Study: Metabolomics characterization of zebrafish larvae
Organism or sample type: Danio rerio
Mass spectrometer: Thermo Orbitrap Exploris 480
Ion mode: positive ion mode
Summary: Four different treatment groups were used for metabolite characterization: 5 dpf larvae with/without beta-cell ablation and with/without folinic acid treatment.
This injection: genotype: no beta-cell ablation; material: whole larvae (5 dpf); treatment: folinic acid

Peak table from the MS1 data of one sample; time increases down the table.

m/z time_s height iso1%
215.070 65 1.5e5 -
163.133 66 2.3e5 -
322.186 66 1.1e5 13
360.311 66 7.5e4 -
159.113 67 1.4e5 -
99.055 67 8.8e4 -
83.060 67 8.4e4 -
315.253 67 7.7e4 -
152.057 68 5.9e5 -
479.345 68 1.2e5 18
330.060 68 8.7e4 -
779.572 68 7.9e4 22
545.385 68 6.7e4 -
146.064 69 1.6e5 -
761.589 69 1.1e5 -
508.367 69 8.1e4 61
823.598 69 7.4e4 -
708.513 69 6.8e4 55
112.051 69 1.9e5 -
774.601 70 2.2e5 -
778.569 70 1.6e5 -
808.579 70 1.5e5 45
501.359 70 1.4e5 -
486.354 70 9.3e4 57
896.631 70 8.9e4 50
720.525 70 8.9e4 -
820.585 70 8.9e4 -
690.515 70 7.8e4 39
747.573 70 7.6e4 -
174.128 71 1.8e5 16
822.594 71 1.7e5 -
794.563 71 8.2e4 56
800.617 71 7.9e4 58
523.372 71 9.7e4 72
786.601 71 8.9e4 48
246.206 72 3.9e5 -
866.620 72 1.4e5 -
775.604 72 1.1e5 28
734.537 72 1.0e5 -
676.500 72 8.7e4 -
836.613 72 7.7e4 -
346.055 73 7.3e4 -
124.087 76 6.2e5 -
98.071 76 5.2e5 -
158.096 76 2.6e5 -
101.071 76 1.8e5 -
103.087 76 1.5e5 -
501.860 79 7.1e4 -
89.107 81 1.0e5 -
100.112 82 2.2e5 7
98.071 87 1.5e5 -
174.039 90 8.1e4 -
98.071 90 9.6e4 -
252.109 92 2.1e5 -
118.086 93 5.1e5 -
268.104 93 3.3e5 -
244.093 93 6.6e4 -
98.071 94 6.1e5 -
85.076 94 1.8e5 -
199.180 95 3.0e5 -
186.058 95 8.2e4 -
80.037 96 1.4e5 -
82.053 101 4.7e5 -
332.331 101 9.0e4 -
810.598 101 7.3e4 57
98.071 102 9.5e4 -
198.087 103 9.8e4 -
242.981 105 2.3e5 -
302.128 106 7.2e4 -
289.133 106 6.7e4 -
238.026 107 2.4e5 8
448.107 107 2.4e5 15
878.180 107 1.8e5 37
220.999 107 1.2e5 -
668.099 107 1.1e5 32
141.042 107 8.4e4 -
883.135 107 6.7e4 35
483.091 109 9.1e4 27
446.375 109 8.0e4 -
682.541 109 7.4e4 -
532.354 109 7.1e4 42
428.364 110 1.1e5 -
427.357 110 9.8e4 -
232.039 110 6.7e4 -
365.037 111 6.1e5 17
182.081 111 2.0e5 -
344.226 111 1.2e5 -
135.055 111 1.1e5 -
330.210 111 1.0e5 -
153.048 112 2.4e5 -
250.032 112 2.1e5 -
233.005 112 1.7e5 -
285.081 112 1.6e5 15
416.267 112 1.5e5 18
336.311 112 8.6e4 22
319.284 112 8.1e4 22
287.096 112 3.5e5 17
318.054 112 3.4e5 15
341.178 112 1.8e5 16
460.294 112 1.7e5 25
307.039 112 1.1e5 -
301.118 112 8.5e4 -
380.337 112 7.9e4 -
504.322 113 1.7e5 -
327.163 113 1.6e5 14
424.364 113 8.7e4 22
511.345 114 4.2e5 31
528.372 114 3.1e5 33
294.043 114 2.7e5 14
344.189 114 1.8e5 20
309.054 114 1.2e5 -
458.234 114 1.2e5 34
468.390 114 9.6e4 29
548.346 114 7.2e4 -
488.325 114 7.0e4 -
453.278 114 6.2e5 25
430.380 114 6.2e5 32
311.237 114 7.7e4 -
512.416 114 6.8e4 -
432.218 115 8.9e4 25
429.373 116 5.0e5 -
427.263 116 4.4e5 26
384.220 116 3.0e5 24
420.314 116 1.4e5 23
860.571 116 1.4e5 61
431.294 116 1.0e5 -
386.236 116 1.0e5 -
378.267 116 7.6e4 -
438.266 116 7.3e4 -
540.283 116 7.3e4 33
493.262 116 6.9e4 -
496.256 116 6.8e4 -
336.221 117 5.9e5 14
360.221 117 4.7e5 21
348.221 117 4.3e5 18
358.205 117 3.6e5 18
350.236 117 3.1e5 15
364.252 117 2.9e5 25
382.205 117 2.7e5 19
388.252 117 2.6e5 21
526.320 117 1.8e5 33
380.189 117 1.4e5 34
524.305 117 1.4e5 50
373.215 117 1.2e5 24
378.172 117 1.1e5 -
420.278 117 1.1e5 -
434.293 117 9.3e4 -
325.201 117 8.9e4 -
396.184 117 8.4e4 -
363.240 117 8.0e4 -
231.174 117 7.8e4 -
513.288 117 7.5e4 -
511.273 117 7.0e4 -
812.571 117 6.4e4 58
270.106 117 1.4e5 -
394.168 117 1.4e5 20
224.092 118 3.4e5 13
368.153 118 1.1e5 -
454.262 118 7.7e4 -
322.205 119 4.7e5 18
418.299 119 9.4e4 -
436.309 119 8.2e4 -
330.173 119 6.5e5 20
308.189 119 6.2e5 15
434.236 119 2.6e5 28
412.252 119 2.5e5 -
318.173 119 2.4e5 16
460.237 119 2.0e5 27
406.262 119 1.8e5 20
867.517 119 1.6e5 53
348.111 119 1.2e5 -
849.506 119 1.2e5 59
452.247 119 9.1e4 -
342.137 119 8.9e4 -
342.192 119 8.0e4 -
404.283 119 7.4e4 -
889.498 119 6.6e4 47
456.242 120 5.3e5 25
306.173 120 5.1e5 16
351.076 120 4.5e5 15
426.231 120 3.0e5 20
454.226 120 2.6e5 46
492.311 120 2.3e5 30
788.574 120 2.2e5 50
304.158 120 2.1e5 17
392.247 120 1.7e5 20
390.267 120 1.6e5 -
328.157 120 1.5e5 20
814.587 120 1.4e5 58
271.119 120 1.3e5 28
344.153 120 1.1e5 -
428.247 120 1.0e5 26
363.159 120 9.0e4 -
404.247 120 7.5e4 -
165.127 120 6.9e4 -
477.263 120 6.5e4 -
408.220 121 2.8e5 27
408.277 121 1.1e5 -
473.268 121 1.0e5 23
532.331 121 8.9e4 37
380.116 121 8.1e4 -
481.298 121 6.8e4 -
124.087 121 4.3e5 -
401.342 121 2.4e5 25
292.158 121 2.3e5 -
454.389 121 2.3e5 33
358.186 121 2.2e5 32
381.170 121 1.5e5 24
400.215 121 1.5e5 -
424.215 121 1.1e5 -
349.143 121 8.2e4 -
390.231 121 7.0e4 -
788.667 121 6.9e4 -
294.173 122 2.6e5 14
364.216 122 2.0e5 21
394.262 122 1.0e5 20
398.198 122 8.2e4 -
474.216 122 7.4e4 -
165.091 123 3.0e5 13
428.210 123 2.3e5 22
376.252 123 2.0e5 19
302.142 123 1.9e5 -
462.174 123 1.8e5 31
316.121 123 1.3e5 -
358.278 123 7.7e4 -
256.090 123 7.7e4 -
344.262 123 7.4e4 -
376.216 123 2.8e5 23
378.231 123 2.7e5 20
330.246 123 2.6e5 21
318.137 123 2.3e5 13
380.247 123 2.2e5 24
470.257 123 1.4e5 30
426.195 123 1.2e5 40
259.169 123 6.7e4 -
172.072 124 6.5e5 6
466.176 124 4.3e5 22
362.236 124 4.0e5 -
278.142 124 3.4e5 14
449.149 124 3.4e5 22
348.184 124 2.2e5 18
274.011 124 2.0e5 -
304.121 124 1.7e5 -
169.043 124 1.4e5 -
314.106 124 1.1e5 -
233.190 124 9.8e4 -
290.142 124 8.6e4 -
764.607 124 7.2e4 -
232.027 124 7.2e4 -
342.172 124 7.0e4 -
520.330 124 6.9e4 -
276.126 125 4.6e5 14
249.000 125 4.0e5 -
388.143 125 3.8e5 18
383.331 125 3.2e5 26
374.127 125 1.9e5 19
274.111 125 7.2e4 -
266.026 126 8.4e4 -
402.158 126 4.0e5 21
280.158 126 2.6e5 -
376.143 126 2.4e5 17
816.599 126 7.1e4 57
362.127 126 6.4e4 -
451.165 127 3.7e5 20
346.168 127 3.7e5 19
548.325 127 3.3e5 33
476.232 127 3.2e5 27
264.126 127 2.4e5 -
374.200 127 2.2e5 19
444.242 127 2.2e5 28
354.173 127 2.2e5 -
334.169 127 2.0e5 -
362.200 127 2.0e5 17
366.231 127 2.0e5 18
253.086 127 1.9e5 -
415.321 127 1.6e5 29
87.625 127 1.3e5 -
266.142 127 1.3e5 -
430.262 127 1.3e5 21
372.184 127 1.2e5 -
466.120 127 1.1e5 -
493.259 127 9.7e4 -
446.179 127 9.0e4 37
537.284 127 8.8e4 -
225.091 127 8.8e4 -
219.174 127 8.5e4 -
393.170 127 8.1e4 -
468.192 127 7.9e4 -
498.214 127 7.8e4 -
442.226 127 7.6e4 32
414.195 127 6.5e4 -
458.221 128 9.3e4 -
520.258 128 6.6e4 -
538.520 128 6.5e4 37
274.184 128 6.9e4 -
322.168 129 3.2e5 15
352.215 129 2.7e5 17
250.111 129 2.1e5 -
392.186 129 2.0e5 32
330.137 129 1.4e5 -
252.126 129 1.3e5 -
350.200 130 4.7e5 17
370.259 130 7.7e4 -
375.159 130 6.4e4 -
430.380 130 5.1e5 35
320.153 130 3.7e5 16
312.217 130 1.8e5 21
610.432 130 9.6e4 43
370.145 130 9.5e4 -
253.122 130 7.9e4 -
440.210 130 7.6e4 -
323.143 130 7.3e4 -
350.163 130 7.2e4 -
320.189 131 4.2e5 16
284.122 131 3.4e5 -
429.373 131 3.4e5 -
260.168 131 2.8e5 13
341.154 131 2.6e5 -
381.146 131 9.2e4 -
340.194 131 8.2e4 -
327.253 131 7.9e4 -
606.413 131 7.6e4 57
384.149 131 6.9e4 -
306.173 132 4.1e5 17
360.275 132 8.9e4 -
624.447 133 3.7e5 34
499.353 133 2.0e5 -
335.220 133 1.9e5 -
786.528 133 1.6e5 48
358.295 133 1.3e5 -
414.285 133 9.9e4 -
236.165 133 8.9e4 -
271.227 133 7.8e4 -
367.284 133 6.3e5 31
313.237 133 6.1e5 16
326.196 133 5.5e5 -
336.184 133 4.4e5 19
328.212 133 3.7e5 -
318.173 133 3.5e5 13
272.222 133 2.6e5 -
338.200 133 2.0e5 -
299.162 133 1.8e5 -
349.274 133 1.6e5 -
812.544 133 1.6e5 66
372.148 133 1.6e5 -
596.416 133 1.0e5 -
344.280 133 1.0e5 -
538.244 133 1.0e5 -
597.488 133 9.6e4 -
349.200 133 9.4e4 -
346.132 133 7.8e4 -
315.196 133 7.2e4 -
308.152 133 6.8e4 -
314.132 133 6.6e4 -
574.315 134 1.6e5 -
564.320 135 3.1e5 36
539.277 135 2.5e5 42
327.199 135 1.3e5 -
621.399 135 1.2e5 -
324.184 135 1.1e5 -
149.060 135 8.9e4 -
342.154 135 8.7e4 -
356.243 135 8.5e4 -
249.221 135 8.1e4 -
555.297 136 6.3e5 34
407.302 136 5.8e5 20
475.339 136 5.1e5 33
387.139 136 5.0e5 -
342.227 136 3.9e5 21
329.153 136 3.3e5 19
317.211 136 3.1e5 -
453.357 136 3.1e5 31
406.205 136 3.1e5 18
221.117 136 3.0e5 -
751.510 136 2.9e5 52
281.211 136 2.8e5 -
381.315 136 2.6e5 25
398.241 136 2.4e5 -
237.112 136 2.3e5 -
193.101 136 1.9e5 -
209.096 136 1.6e5 -
452.322 136 1.5e5 -
328.248 136 1.5e5 -
484.399 136 1.3e5 -
458.311 136 1.2e5 -
137.587 136 1.2e5 -
640.443 136 1.2e5 -
623.504 136 1.1e5 -
299.222 136 1.0e5 -
622.406 136 1.0e5 -
291.232 136 1.0e5 -
344.207 136 9.5e4 -
253.195 136 9.2e4 -
578.372 136 9.1e4 -
313.159 136 8.4e4 -
231.211 136 7.5e4 -
567.368 136 6.8e4 -
98.323 136 6.5e4 -
506.192 137 6.6e5 32
294.206 137 3.9e5 18
